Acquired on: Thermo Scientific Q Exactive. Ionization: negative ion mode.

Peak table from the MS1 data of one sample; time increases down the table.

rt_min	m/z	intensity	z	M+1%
5.23	103.957	1.4e5	-	-
5.23	137.905	4.1e4	-	-
5.23	154.942	3.3e4	-	-
5.23	228.979	2.9e4	-	-
5.23	322.967	1.9e4	-	-
5.23	450.980	1.7e4	-	-
5.24	182.921	1.5e5	-	-
5.24	231.087	1.0e5	-	-
5.24	116.935	9.8e4	-	-
5.24	148.906	9.7e4	-	-
5.24	315.181	2.7e4	-	-
5.24	187.134	2.3e4	-	-
5.24	469.029	2.0e4	-	-
5.24	180.038	1.7e4	-	-
5.25	238.969	8.5e4	-	-
5.25	86.025	4.5e4	-	-
5.25	480.985	3.7e4	-	-
5.25	83.050	2.7e4	-	-
5.25	227.092	2.5e4	-	-
5.25	172.106	2.4e4	-	-
5.25	124.002	2.4e4	-	-
5.25	427.018	2.0e4	-	-
5.25	140.036	1.7e4	-	-
5.25	351.166	1.5e4	-	-
5.26	163.061	2.0e4	-	-
5.26	158.090	1.8e4	-	-
5.27	85.974	4.6e4	-	-
5.27	102.028	2.0e4	-	-
5.28	148.906	1.1e5	-	-
5.28	83.001	6.1e4	-	-
5.28	112.015	2.7e4	-	-
5.28	169.850	2.6e4	-	-
5.28	229.144	2.4e4	-	-
5.28	167.851	1.8e4	-	-
5.28	144.024	1.8e4	-	-
5.28	144.030	1.6e4	-	-
5.29	173.956	1.4e5	-	-
5.29	124.905	2.4e4	-	-
5.29	217.105	1.9e4	-	-
5.29	113.036	1.9e4	-	-
5.29	180.041	1.8e4	-	-
5.29	172.961	1.7e4	-	-
5.29	492.990	1.7e4	-	-
5.29	89.926	1.7e4	-	-
5.30	398.982	5.1e4	-	-
5.30	92.011	2.5e4	-	-
5.30	119.947	2.1e4	-	-
5.30	129.006	2.1e4	-	-
5.30	139.903	1.7e4	-	-
5.31	233.103	8.9e4	-	-
5.31	105.955	8.5e4	-	-
5.31	186.077	2.5e4	-	-
5.31	216.096	1.9e4	-	-
5.31	147.023	1.6e4	-	-
5.31	319.140	1.4e4	-	-
5.31	115.080	1.4e4	-	-
5.32	106.024	3.3e4	-	-
5.32	128.940	3.0e4	-	-
5.32	163.076	1.9e4	-	-
5.32	97.931	1.6e4	-	-
5.33	182.921	1.3e5	-	-
5.33	257.103	3.1e4	-	-
5.33	247.082	1.6e4	-	-
5.34	255.197	1.9e4	-	-
5.34	89.051	1.8e4	-	-
5.35	215.129	2.9e4	-	-
5.35	140.036	1.8e4	-	-
5.35	148.950	1.8e4	-	-
5.35	179.035	1.7e4	-	-
5.35	253.145	1.5e4	-	-
5.36	235.979	9.1e4	-	-
5.36	187.061	8.4e4	-	-
5.36	235.974	5.7e4	-	-
5.36	109.030	1.9e4	-	-
5.36	163.046	1.9e4	-	-
5.36	294.179	1.6e4	-	-
5.37	203.092	8.5e4	-	-
5.37	219.087	5.4e4	-	-
5.37	203.032	2.2e4	-	-
5.37	92.025	1.8e4	-	-
5.37	365.182	1.7e4	-	-
5.38	215.838	5.5e4	-	-
5.38	86.997	3.3e4	-	-
5.38	165.067	2.1e4	-	-
5.38	76.012	2.1e4	-	-
5.38	247.938	2.0e4	-	-
5.38	245.984	1.7e4	-	-
5.39	275.114	4.7e4	-	-
5.39	225.062	2.4e4	-	-
5.39	299.259	2.0e4	-	-
5.39	120.020	1.9e4	-	-
5.39	161.885	1.7e4	-	-
5.39	440.887	1.6e4	-	-
5.40	86.025	4.3e4	-	-
5.41	173.045	1.1e5	-	-
5.41	176.817	2.4e4	-	-
5.41	469.029	2.2e4	-	-
5.41	400.977	2.1e4	-	-
5.41	273.917	1.8e4	-	-
5.41	90.971	1.6e4	-	-
